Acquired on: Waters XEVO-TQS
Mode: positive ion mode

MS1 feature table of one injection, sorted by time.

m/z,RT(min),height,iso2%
216.733,4.10,2.0e6,-
114.709,4.10,1.9e6,-
178.650,4.13,2.7e6,-
216.669,4.13,2.7e6,-
133.655,4.13,2.6e6,-
161.689,4.13,2.2e6,-
178.714,4.13,2.1e6,-
171.162,4.13,1.6e6,-
141.463,4.16,2.6e6,-
170.906,4.16,2.4e6,-
87.635,4.16,2.3e6,-
114.581,4.16,2.0e6,-
87.955,4.16,1.9e6,-
120.662,4.20,2.7e6,-
73.746,4.20,2.5e6,-
203.228,4.20,2.3e6,-
155.928,4.20,2.3e6,-
175.514,4.20,2.2e6,-
133.591,4.20,2.1e6,-
131.799,4.20,1.9e6,-
256.353,4.20,1.9e6,-
155.800,4.20,1.7e6,-
138.711,4.20,1.7e6,-
176.218,4.20,1.6e6,-
172.762,4.23,2.9e6,-
115.669,4.23,2.8e6,-
142.487,4.23,2.5e6,-
150.424,4.23,2.2e6,-
133.335,4.23,2.2e6,-
138.967,4.23,2.2e6,-
115.157,4.23,1.6e6,-
75.218,4.27,2.0e6,-
150.872,4.27,1.9e6,-
115.989,4.30,2.0e6,-
159.897,4.33,2.8e6,-
133.271,4.33,2.6e6,-
138.775,4.33,2.1e6,-
141.783,4.37,2.7e6,-
74.066,4.37,2.5e6,-
142.423,4.37,2.1e6,-
146.392,4.37,2.1e6,-
138.455,4.37,2.0e6,-
175.386,4.37,1.7e6,-
129.878,4.37,1.6e6,-
161.561,4.40,2.9e6,-
170.842,4.40,1.8e6,-
216.797,4.44,2.5e6,-
155.672,4.44,2.4e6,-
176.154,4.44,2.1e6,-
120.598,4.44,2.0e6,-
116.245,4.44,2.0e6,-
162.137,4.47,2.8e6,-
141.591,4.47,2.8e6,-
218.397,4.47,2.7e6,-
141.975,4.47,2.5e6,-
131.863,4.47,2.1e6,-
88.019,4.47,2.0e6,-
87.891,4.47,1.5e6,-
120.854,4.50,2.4e6,-
74.450,4.50,2.4e6,-
149.336,4.50,1.9e6,-
87.827,4.50,1.7e6,-
121.174,4.54,3.0e6,-
120.790,4.54,2.8e6,-
256.929,4.54,2.7e6,-
141.911,4.54,2.6e6,-
178.778,4.54,2.4e6,-
131.735,4.54,2.1e6,-
162.201,4.54,1.6e6,-
130.006,4.57,2.3e6,-
159.641,4.57,2.3e6,-
115.925,4.57,2.0e6,-
142.103,4.57,1.9e6,-
143.703,4.57,1.7e6,-
134.423,4.61,2.8e6,-
131.543,4.61,2.8e6,-
256.417,4.61,2.5e6,-
115.221,4.61,2.3e6,-
119.062,4.61,1.9e6,-
73.938,4.61,1.7e6,-
147.288,4.61,1.6e6,-
175.770,4.64,3.0e6,-
131.671,4.64,2.6e6,-
180.442,4.64,2.6e6,-
178.714,4.64,2.5e6,-
114.709,4.64,2.4e6,-
133.975,4.64,2.0e6,-
133.911,4.64,2.0e6,-
118.421,4.64,1.9e6,-
171.162,4.64,1.9e6,-
180.378,4.64,1.9e6,-
161.753,4.67,3.0e6,-
162.329,4.67,2.8e6,-
138.583,4.67,2.3e6,-
176.090,4.67,2.2e6,-
161.497,4.71,3.1e6,-
175.834,4.71,3.1e6,-
219.294,4.71,3.0e6,-
195.676,4.71,2.8e6,-
135.127,4.71,2.8e6,-
131.863,4.71,2.4e6,-
181.082,4.71,2.4e6,-
141.655,4.71,2.4e6,-
182.043,4.71,2.0e6,-
180.506,4.74,2.8e6,-
181.146,4.74,2.3e6,-
118.934,4.74,2.0e6,-
155.800,4.74,1.9e6,-
73.682,4.74,1.7e6,-
140.119,4.78,2.7e6,-
122.262,4.78,2.5e6,-
163.417,4.78,2.5e6,-
150.424,4.78,2.4e6,-
257.057,4.78,2.1e6,-
121.494,4.78,2.1e6,-
131.927,4.78,2.1e6,-
194.908,4.78,2.1e6,-
181.723,4.78,1.8e6,-
138.839,4.81,2.6e6,-
170.778,4.81,2.4e6,-
171.098,4.81,2.4e6,-
142.615,4.81,2.4e6,-
162.073,4.81,2.4e6,-
195.548,4.81,2.3e6,-
171.418,4.81,2.0e6,-
120.470,4.81,1.9e6,-
115.989,4.81,1.7e6,-
139.351,4.84,3.1e6,-
117.461,4.84,2.4e6,-
127.830,4.84,2.2e6,-
162.265,4.84,2.1e6,-
116.053,4.84,2.1e6,-
161.817,4.88,3.2e6,-
138.775,4.88,3.0e6,-
141.975,4.88,2.8e6,-
161.625,4.88,2.7e6,-
156.056,4.88,2.0e6,-
155.608,4.88,2.0e6,-
161.689,4.91,2.8e6,-
176.090,4.91,2.8e6,-
121.046,4.91,2.8e6,-
88.019,4.91,2.6e6,-
163.865,4.95,3.0e6,-
256.481,4.95,2.8e6,-
120.662,4.95,2.7e6,-
75.218,4.95,2.6e6,-
121.110,4.95,2.6e6,-
134.807,4.98,3.1e6,-
178.906,4.98,3.0e6,-
138.519,4.98,2.5e6,-
73.618,4.98,2.3e6,-
170.842,4.98,2.3e6,-
179.098,4.98,2.2e6,-
141.463,4.98,2.1e6,-
134.615,4.98,1.9e6,-
138.455,4.98,1.9e6,-
118.421,5.01,2.3e6,-
130.070,5.01,1.9e6,-
149.336,5.01,1.8e6,-
141.783,5.01,1.8e6,-
159.385,5.01,1.7e6,-
139.927,5.05,3.3e6,-
203.228,5.05,3.0e6,-
155.544,5.05,2.7e6,-
178.970,5.05,2.6e6,-
129.814,5.05,2.4e6,-
160.217,5.05,2.2e6,-
178.650,5.05,2.0e6,-
177.818,5.05,1.7e6,-
163.801,5.08,3.2e6,-
164.121,5.08,2.8e6,-
178.714,5.08,2.7e6,-
179.034,5.08,2.6e6,-
172.506,5.08,2.1e6,-
140.183,5.12,2.7e6,-
170.906,5.12,2.5e6,-
141.911,5.12,2.4e6,-
190.363,5.12,2.2e6,-
138.647,5.15,3.0e6,-
133.271,5.15,2.7e6,-
218.397,5.15,2.5e6,-
121.558,5.15,2.3e6,-
73.874,5.15,2.3e6,-
182.171,5.15,2.1e6,-
191.323,5.15,1.9e6,-
116.117,5.15,1.9e6,-
130.134,5.15,1.7e6,-
175.578,5.18,3.3e6,-
163.993,5.18,2.9e6,-
161.625,5.18,2.7e6,-
302.308,5.18,2.7e6,-
175.642,5.18,2.6e6,-
73.554,5.18,2.4e6,-
127.510,5.18,2.2e6,-
141.527,5.18,1.9e6,-
161.945,5.22,2.6e6,-
120.598,5.22,2.4e6,-
134.615,5.22,2.3e6,-
176.346,5.25,2.8e6,-
180.378,5.25,2.7e6,-
122.262,5.25,2.2e6,-
155.992,5.25,2.1e6,-
159.641,5.25,1.9e6,-
256.673,5.29,2.9e6,-
178.778,5.29,2.7e6,-
175.450,5.29,2.7e6,-
121.494,5.29,2.5e6,-
156.056,5.29,2.0e6,-
130.262,5.32,3.0e6,-
138.903,5.32,2.8e6,-
115.093,5.32,2.8e6,-
115.221,5.32,1.9e6,-
114.645,5.35,2.7e6,-
163.865,5.35,2.4e6,-
171.098,5.35,2.2e6,-
181.723,5.35,2.1e6,-
182.235,5.39,2.7e6,-
131.671,5.39,2.4e6,-
175.706,5.42,3.2e6,-
164.185,5.42,2.9e6,-
130.070,5.42,2.9e6,-
134.487,5.42,2.5e6,-
162.073,5.42,2.5e6,-
256.545,5.42,2.5e6,-
114.517,5.42,2.2e6,-
191.259,5.45,3.2e6,-
178.970,5.45,3.0e6,-
139.031,5.45,2.6e6,-
127.510,5.49,3.1e6,-
150.424,5.49,2.7e6,-
132.183,5.49,2.5e6,-
120.790,5.49,2.5e6,-
164.249,5.49,2.0e6,-
155.800,5.49,1.9e6,-
143.639,5.49,1.8e6,-
141.847,5.52,3.3e6,-
139.351,5.56,2.0e6,-
197.852,5.56,1.8e6,-
161.433,5.59,3.2e6,-
121.558,5.59,2.5e6,-
120.598,5.59,2.3e6,-
170.714,5.59,2.0e6,-
171.162,5.62,3.1e6,-
202.652,5.62,2.9e6,-
114.837,5.62,2.7e6,-
257.057,5.62,2.6e6,-
114.581,5.62,2.5e6,-
170.970,5.62,1.9e6,-
181.146,5.66,3.3e6,-
131.991,5.66,2.2e6,-
202.716,5.69,3.1e6,-
176.090,5.69,2.7e6,-
116.373,5.69,2.7e6,-
256.737,5.73,3.2e6,-
216.413,5.73,3.1e6,-
217.373,5.73,2.7e6,-
161.817,5.76,3.1e6,-
120.854,5.76,2.6e6,-
161.625,5.76,2.2e6,-
132.439,5.79,3.0e6,-
202.780,5.79,2.9e6,-
138.775,5.79,2.8e6,-
115.157,5.79,2.5e6,-
189.851,5.79,2.2e6,-
120.918,5.83,3.1e6,-
178.650,5.83,2.3e6,-
202.524,5.83,2.0e6,-
149.400,5.86,2.6e6,-
194.460,5.90,2.8e6,-
130.134,5.90,2.6e6,-
132.375,5.90,2.4e6,-
139.543,5.93,3.3e6,-
129.942,5.93,3.2e6,-
138.647,5.93,2.7e6,-
169.946,5.93,2.6e6,-
178.778,5.96,2.7e6,-
132.119,6.00,3.3e6,-
139.607,6.00,3.1e6,-
190.363,6.00,2.9e6,-
256.865,6.00,2.7e6,-
140.183,6.00,2.6e6,-
131.863,6.03,2.6e6,-
175.642,6.03,2.4e6,-
178.970,6.07,3.2e6,-
175.834,6.07,2.7e6,-
131.991,6.07,2.5e6,-
178.650,6.07,2.5e6,-
256.609,6.10,2.3e6,-
116.373,6.10,2.1e6,-
121.046,6.13,2.7e6,-
256.353,6.13,1.8e6,-
175.450,6.17,3.2e6,-
256.673,6.17,3.0e6,-
175.386,6.17,2.5e6,-
139.031,6.17,2.3e6,-
120.598,6.20,2.9e6,-
114.517,6.20,2.7e6,-
138.519,6.20,2.7e6,-
114.901,6.24,3.3e6,-
219.294,6.24,3.1e6,-
139.735,6.24,3.1e6,-
114.709,6.24,3.0e6,-
202.908,6.24,2.8e6,-
138.711,6.24,2.6e6,-
128.982,6.24,2.0e6,-
139.991,6.27,3.0e6,-
120.982,6.30,3.1e6,-
161.753,6.34,2.1e6,-
170.842,6.37,3.2e6,-
140.119,6.37,3.0e6,-
196.892,6.37,2.9e6,-
175.962,6.41,3.3e6,-
114.645,6.41,3.3e6,-
175.706,6.41,3.0e6,-
162.137,6.41,2.4e6,-
203.164,6.44,3.3e6,-
180.442,6.44,3.1e6,-
203.036,6.47,2.8e6,-
120.534,6.47,2.6e6,-
256.737,6.47,2.6e6,-
122.262,6.47,2.6e6,-
179.162,6.47,2.5e6,-
121.174,6.51,3.0e6,-
175.898,6.54,3.0e6,-
194.524,6.54,2.7e6,-
179.226,6.54,2.7e6,-
162.073,6.54,2.5e6,-
159.897,6.54,2.5e6,-
164.185,6.58,3.3e6,-
139.799,6.58,3.0e6,-
139.479,6.58,2.7e6,-
163.353,6.58,2.5e6,-
170.714,6.58,2.3e6,-
180.506,6.61,3.1e6,-
175.834,6.61,2.7e6,-
180.378,6.61,2.6e6,-
178.842,6.64,3.0e6,-
194.908,6.68,3.3e6,-
163.609,6.68,3.0e6,-
139.607,6.68,3.0e6,-
121.558,6.68,2.7e6,-
199.068,6.71,3.3e6,-
240.223,6.75,3.3e6,-
178.906,6.75,3.3e6,-
175.386,6.75,3.0e6,-
194.588,6.75,2.9e6,-
161.433,6.75,2.6e6,-
121.622,6.78,3.1e6,-
203.100,6.81,2.7e6,-
178.714,6.88,3.2e6,-
139.671,6.92,3.2e6,-
99.284,6.95,3.3e6,-
139.095,6.95,3.0e6,-
195.228,6.95,3.0e6,-
198.876,6.95,2.8e6,-
133.207,6.98,3.0e6,-
452.784,7.02,3.0e6,-
139.991,7.05,3.2e6,-
116.437,7.05,3.1e6,-
61.265,7.09,3.3e6,-
161.433,7.09,3.2e6,-
161.881,7.09,2.9e6,-
182.555,7.12,3.3e6,-
202.972,7.15,3.3e6,-
216.605,7.15,2.9e6,-
184.475,7.22,3.0e6,-
452.656,7.22,2.8e6,-
139.159,7.22,2.8e6,-
138.647,7.29,2.8e6,-
162.009,7.32,3.1e6,-
175.770,7.36,3.0e6,-
114.709,7.43,3.2e6,-
143.703,7.43,3.2e6,-
161.689,7.53,2.9e6,-
294.628,7.73,3.3e6,-
98.324,7.77,3.1e6,-
207.069,7.77,3.1e6,-
189.403,7.77,3.0e6,-
121.686,8.00,3.2e6,-
115.157,8.14,3.2e6,-
120.534,9.67,3.1e6,-
114.645,9.74,3.2e6,-
